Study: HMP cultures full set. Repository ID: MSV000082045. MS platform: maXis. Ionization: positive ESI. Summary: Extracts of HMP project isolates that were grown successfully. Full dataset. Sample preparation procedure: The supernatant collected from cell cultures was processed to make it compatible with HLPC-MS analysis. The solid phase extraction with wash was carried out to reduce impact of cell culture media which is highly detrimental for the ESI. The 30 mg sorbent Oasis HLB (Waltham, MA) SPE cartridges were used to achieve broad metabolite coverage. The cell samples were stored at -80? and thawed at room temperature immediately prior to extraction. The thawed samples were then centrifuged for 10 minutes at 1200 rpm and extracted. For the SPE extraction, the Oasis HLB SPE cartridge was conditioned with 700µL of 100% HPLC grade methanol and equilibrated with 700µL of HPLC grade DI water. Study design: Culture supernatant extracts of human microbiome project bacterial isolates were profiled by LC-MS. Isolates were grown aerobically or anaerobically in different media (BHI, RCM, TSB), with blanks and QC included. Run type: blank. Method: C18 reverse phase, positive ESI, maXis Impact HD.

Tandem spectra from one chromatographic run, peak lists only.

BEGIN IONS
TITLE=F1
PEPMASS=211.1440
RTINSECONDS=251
211.1472 100
195.0918 10
155.0789 8
183.1525 8
197.1237 7
171.9907 7
98.0594 6
184.1494 6
86.0939 6
90.9047 6
125.9859 5
END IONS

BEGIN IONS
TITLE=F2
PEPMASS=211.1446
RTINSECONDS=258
211.1455 100
114.0967 16
86.0930 10
183.1449 10
139.1141 9
191.0153 9
98.0578 8
97.1018 7
131.9339 6
127.0895 5
END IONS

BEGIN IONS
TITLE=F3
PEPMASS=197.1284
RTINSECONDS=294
197.1301 100
168.9810 20
156.9633 18
164.0763 17
135.9727 16
170.1422 14
115.9719 13
152.0747 11
173.0847 9
190.9901 6
84.0809 5
END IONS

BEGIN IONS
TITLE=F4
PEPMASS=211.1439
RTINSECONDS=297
211.1473 100
98.0593 34
183.1530 17
114.0647 13
117.9943 13
182.9939 10
91.0499 10
138.1287 9
125.0703 9
156.1580 9
190.8863 8
114.0841 8
168.1275 7
168.9820 7
86.0928 6
110.9713 6
124.0045 5
END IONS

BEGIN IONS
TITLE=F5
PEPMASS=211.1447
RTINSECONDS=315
211.1461 100
86.0975 28
183.1454 16
133.9240 13
84.9604 10
150.9327 9
154.0566 9
166.1186 9
98.0604 9
125.9855 8
168.9762 8
186.9219 8
76.0207 7
184.1556 7
168.1214 6
158.9978 5
END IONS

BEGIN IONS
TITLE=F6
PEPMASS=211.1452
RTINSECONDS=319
211.1463 100
86.0978 22
95.9515 12
84.9615 10
155.1541 10
167.9650 9
114.0905 9
116.0026 9
94.9377 8
117.9537 8
183.1186 8
208.9597 8
127.0816 7
138.1246 7
163.9767 7
205.9360 6
END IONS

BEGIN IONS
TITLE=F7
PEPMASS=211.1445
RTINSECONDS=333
211.1458 100
98.0622 19
96.0771 12
163.0248 10
154.0756 8
116.0059 8
185.1594 7
183.1701 5
END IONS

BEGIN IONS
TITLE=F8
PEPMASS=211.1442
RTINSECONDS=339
211.1463 100
183.1322 10
198.1366 10
98.0541 8
84.0834 7
185.9654 7
192.1084 6
171.1388 6
168.9307 6
125.0640 6
87.0987 5
168.1351 5
END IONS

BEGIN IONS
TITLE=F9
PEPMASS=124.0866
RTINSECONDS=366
124.0887 100
99.9488 7
108.0424 6
122.0239 6
115.9612 5
END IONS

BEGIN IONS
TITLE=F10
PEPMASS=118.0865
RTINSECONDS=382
118.0881 100
76.9337 11
75.9330 7
94.9429 5
END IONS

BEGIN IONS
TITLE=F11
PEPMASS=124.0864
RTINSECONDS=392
124.0869 100
97.0161 11
END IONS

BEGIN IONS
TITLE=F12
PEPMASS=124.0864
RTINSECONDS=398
124.0850 100
115.9684 13
END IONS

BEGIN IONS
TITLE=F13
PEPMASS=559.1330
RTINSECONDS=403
559.1309 100
373.0953 11
223.0627 10
357.0742 9
149.0430 8
469.2356 7
203.8545 7
273.2614 6
302.0739 6
372.0987 6
251.9877 6
226.0417 5
283.0472 5
355.0775 5
359.8201 5
328.9677 4
556.6105 4
296.2032 4
301.0563 4
252.9414 3
224.0674 3
268.0120 3
END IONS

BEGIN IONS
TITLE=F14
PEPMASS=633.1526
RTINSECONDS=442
633.1526 100
223.0643 9
357.0683 7
431.0902 6
356.0698 5
371.1085 5
373.0959 4
226.0444 4
301.0633 4
355.0691 4
299.0946 4
324.8012 3
228.0782 3
501.4056 3
504.1171 3
192.0054 3
266.0112 3
401.6767 3
115.9654 3
219.1070 3
265.0249 3
363.1512 3
END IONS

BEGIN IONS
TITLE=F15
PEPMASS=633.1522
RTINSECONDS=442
633.1517 100
301.0557 6
356.0774 5
608.5583 5
375.0981 4
373.0916 4
207.0284 4
447.1139 4
208.0157 3
249.1057 3
357.0643 3
283.0493 3
267.9991 3
286.0989 3
298.0954 3
266.9927 3
535.2078 3
295.2223 3
355.0735 3
224.0662 3
268.9781 3
526.7343 3
END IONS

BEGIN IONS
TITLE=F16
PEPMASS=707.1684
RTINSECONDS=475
707.1663 100
448.1181 5
565.5154 5
266.9991 5
447.1147 4
207.0332 4
340.1342 3
299.0559 3
446.1139 3
373.1029 3
224.0643 3
563.4883 3
225.0398 3
564.5024 3
704.5613 3
184.0728 3
356.0671 3
371.1068 3
244.9836 2
285.0254 2
95.0814 2
282.0553 2
END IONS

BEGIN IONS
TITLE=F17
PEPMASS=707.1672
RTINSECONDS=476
707.1608 100
563.4993 23
207.0307 11
447.1137 11
285.0106 11
223.0623 9
265.0061 9
372.0915 9
373.1028 8
371.0993 8
564.5103 7
300.0660 6
225.0701 6
361.0885 6
283.0323 5
495.9099 5
355.0713 5
299.0620 5
163.9911 4
374.0936 4
446.0482 4
267.9972 4
END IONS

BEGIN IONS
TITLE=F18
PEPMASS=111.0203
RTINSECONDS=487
88.0041 100
97.0102 77
78.9999 37
98.0043 21
93.0041 18
100.0137 12
107.0148 9
84.9932 7
98.9992 7
111.0229 7
109.0199 5
83.9981 5
END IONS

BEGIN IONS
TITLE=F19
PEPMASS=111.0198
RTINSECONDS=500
88.0018 100
97.0095 87
78.9981 40
83.9978 29
98.0069 29
106.0148 21
79.9965 20
111.0200 16
89.0006 12
93.9987 10
83.0457 8
84.9461 8
101.0072 7
109.0142 7
END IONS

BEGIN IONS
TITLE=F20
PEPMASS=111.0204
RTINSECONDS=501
88.0040 100
97.0092 35
78.9982 24
83.9981 11
97.9999 9
91.0034 6
100.0095 6
106.0142 5
89.0018 5
108.8671 3
END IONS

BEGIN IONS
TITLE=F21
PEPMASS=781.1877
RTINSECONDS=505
781.1819 100
372.0962 14
356.0695 11
224.0650 10
371.1008 10
286.0107 7
355.0668 7
207.0337 7
447.1259 6
357.0850 5
208.0313 5
225.0468 5
431.0862 5
226.0372 5
373.0918 5
287.0038 5
359.0687 5
283.0447 4
519.1403 4
374.1138 4
148.0486 4
283.0263 4
END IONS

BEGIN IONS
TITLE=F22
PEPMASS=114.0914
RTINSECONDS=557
114.0892 100
99.0162 16
80.9943 13
80.0561 13
74.9395 12
100.0034 9
108.0102 5
END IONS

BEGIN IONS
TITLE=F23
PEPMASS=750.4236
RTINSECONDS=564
709.3947 100
710.4012 34
711.3937 29
693.3635 16
712.4008 15
695.3575 9
331.1525 8
219.0990 6
471.1612 6
750.4319 6
175.1169 5
191.1501 5
237.1028 5
409.2328 4
315.0651 4
694.3567 4
END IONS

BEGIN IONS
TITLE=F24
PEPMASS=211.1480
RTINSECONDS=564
211.1479 100
114.0933 16
86.0918 11
96.0469 11
157.0971 9
154.0727 8
140.1458 7
114.0563 7
168.0748 7
183.0939 6
144.0332 5
END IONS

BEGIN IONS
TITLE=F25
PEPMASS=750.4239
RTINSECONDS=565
709.3974 100
710.3979 50
711.3940 41
693.3685 21
712.3934 20
695.3622 16
471.1661 10
219.1003 10
694.3664 8
333.0749 7
654.3342 5
272.0878 5
653.3312 5
387.2165 5
315.0623 5
521.2509 4
696.3555 4
301.0256 4
191.1465 4
137.0961 4
332.1659 3
184.0777 3
END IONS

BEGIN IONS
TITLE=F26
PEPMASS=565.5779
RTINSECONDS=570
565.5790 100
310.3158 79
282.2870 64
299.3121 62
327.3435 41
281.2991 20
309.3350 20
283.2881 13
328.3500 11
300.3114 10
311.3254 7
547.5471 6
562.3336 4
299.2777 4
310.1686 4
321.1746 4
228.0650 3
300.2730 3
194.9971 3
211.2384 3
525.4230 3
111.0479 3
END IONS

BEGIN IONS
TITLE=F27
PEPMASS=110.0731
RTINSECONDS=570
110.0732 100
88.0067 96
97.0097 40
89.0052 24
106.0180 23
98.0108 21
100.0159 20
79.9987 19
89.9200 13
END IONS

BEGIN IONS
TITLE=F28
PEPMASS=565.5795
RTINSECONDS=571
282.2869 100
310.3184 94
565.5800 93
299.3135 49
327.3439 39
281.3025 28
309.3353 16
311.3237 15
283.2881 15
328.3459 11
300.3205 8
547.5673 4
END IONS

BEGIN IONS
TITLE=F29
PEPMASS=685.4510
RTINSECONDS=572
685.4512 100
683.6558 2
169.0118 2
385.3189 2
629.6622 2
334.9112 2
497.2825 2
349.1747 1
455.3233 1
510.0159 1
136.0520 1
607.5198 1
300.0187 1
451.2042 1
669.3824 1
169.0899 1
625.4788 1
683.5704 1
284.2571 1
315.1841 1
369.8104 1
476.9678 1
END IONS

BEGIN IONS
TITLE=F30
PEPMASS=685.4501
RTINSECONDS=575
685.4516 100
683.5032 7
155.1941 6
98.0742 6
198.8830 6
97.1017 6
121.1007 6
679.4929 5
140.9787 5
176.9069 5
123.0436 5
292.1592 5
424.2412 5
453.1450 5
498.2990 5
531.4945 4
516.2319 4
117.9604 4
480.0750 4
233.0290 3
348.0025 3
455.3495 3
END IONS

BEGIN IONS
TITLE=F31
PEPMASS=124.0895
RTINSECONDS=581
124.0898 100
83.0620 6
107.0617 4
84.0568 1
108.0739 1
82.9583 1
106.0699 1
END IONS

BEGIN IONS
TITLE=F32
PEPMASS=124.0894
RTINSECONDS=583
124.0888 100
83.0597 4
84.0625 2
98.0734 1
106.0763 1
84.0474 1
108.0573 1
END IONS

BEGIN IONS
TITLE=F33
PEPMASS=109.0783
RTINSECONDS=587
109.0786 100
97.0111 31
88.0075 11
79.0020 5
END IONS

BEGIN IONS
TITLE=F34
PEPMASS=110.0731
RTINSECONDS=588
110.0744 100
88.0043 42
97.0144 28
83.9951 26
78.9966 10
END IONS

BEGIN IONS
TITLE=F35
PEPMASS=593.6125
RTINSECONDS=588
310.3178 100
593.6113 47
327.3424 27
309.3330 23
311.3178 17
328.3517 10
282.2838 6
90.9829 4
338.3488 4
587.5853 3
328.3943 3
360.9238 3
107.0934 3
312.3331 3
END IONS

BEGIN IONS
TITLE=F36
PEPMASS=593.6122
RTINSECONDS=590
310.3179 100
593.6125 25
327.3419 19
309.3320 19
311.3188 14
190.9066 5
328.3392 4
123.0445 4
187.0070 3
591.4435 3
END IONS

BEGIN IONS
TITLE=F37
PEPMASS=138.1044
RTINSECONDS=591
138.1033 100
96.0579 13
78.0334 11
95.0623 10
79.0231 10
94.0685 8
123.0629 8
97.0761 6
80.9484 5
END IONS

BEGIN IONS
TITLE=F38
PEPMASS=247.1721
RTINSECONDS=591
124.0898 100
245.1052 17
80.9482 14
218.1135 13
204.1154 11
125.0846 10
204.0785 10
91.0571 9
176.0880 9
206.1440 9
208.9653 8
189.0817 8
147.0913 7
232.8607 5
228.1197 5
END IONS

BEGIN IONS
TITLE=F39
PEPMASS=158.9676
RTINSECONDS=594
90.9786 100
144.0863 12
81.0728 11
120.0548 10
132.0816 10
117.0671 9
143.0620 9
100.0816 7
102.0957 7
134.0298 6
END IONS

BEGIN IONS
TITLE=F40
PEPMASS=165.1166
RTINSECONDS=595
165.1176 100
124.0906 37
148.0900 26
83.0634 17
125.0848 17
120.0844 15
107.0602 13
149.0937 11
123.0974 9
109.0415 8
125.1116 8
110.0851 8
147.0847 8
106.0372 6
81.0298 6
107.8597 6
121.0890 6
126.0912 5
149.0750 5
END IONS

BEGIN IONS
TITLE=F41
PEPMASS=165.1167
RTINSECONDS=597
165.1182 100
123.0941 21
83.0621 17
124.0883 13
108.0726 10
148.0925 9
111.0327 9
125.0834 7
139.1257 7
82.0470 6
106.0449 6
107.0631 6
145.0765 6
122.0599 5
136.0976 5
82.0686 5
96.0644 5
105.0709 5
147.0933 5
149.1004 5
84.0639 4
END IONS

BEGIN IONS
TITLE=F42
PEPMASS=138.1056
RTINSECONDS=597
138.1046 100
110.0806 11
97.0707 8
120.0479 8
136.0888 8
96.0799 7
121.0986 5
END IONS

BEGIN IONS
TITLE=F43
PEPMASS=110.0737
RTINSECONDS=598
110.0739 100
94.0670 5
END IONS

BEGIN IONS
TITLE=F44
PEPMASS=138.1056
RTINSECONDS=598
138.1046 100
97.0786 6
123.0819 4
82.0665 4
116.9697 4
80.0504 4
121.0777 3
END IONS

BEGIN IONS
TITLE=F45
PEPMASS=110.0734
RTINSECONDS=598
110.0726 100
92.0517 10
97.9920 5
78.9999 3
END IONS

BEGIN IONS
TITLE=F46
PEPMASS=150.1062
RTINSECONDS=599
150.1071 100
110.0847 19
118.0716 11
136.1055 10
83.0628 9
109.0733 8
133.0901 8
111.0837 7
133.0790 7
110.0603 7
92.0416 6
82.9494 6
148.0908 5
END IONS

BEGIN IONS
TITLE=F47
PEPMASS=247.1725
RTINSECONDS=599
124.0894 100
125.0919 13
189.1170 11
247.1748 7
148.0918 6
165.1272 4
188.1288 3
END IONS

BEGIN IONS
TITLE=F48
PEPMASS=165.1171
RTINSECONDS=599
165.1143 100
148.0922 42
83.0638 27
124.0892 24
147.0943 21
108.0858 16
124.1060 15
149.0801 15
137.0947 11
123.0775 11
108.0593 10
123.0967 8
125.0831 8
132.9598 8
109.0798 7
125.1102 7
122.0708 6
133.0736 6
107.0888 6
END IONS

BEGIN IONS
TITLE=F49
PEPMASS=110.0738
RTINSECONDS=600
110.0733 100
97.0105 8
93.0055 5
83.9991 5
END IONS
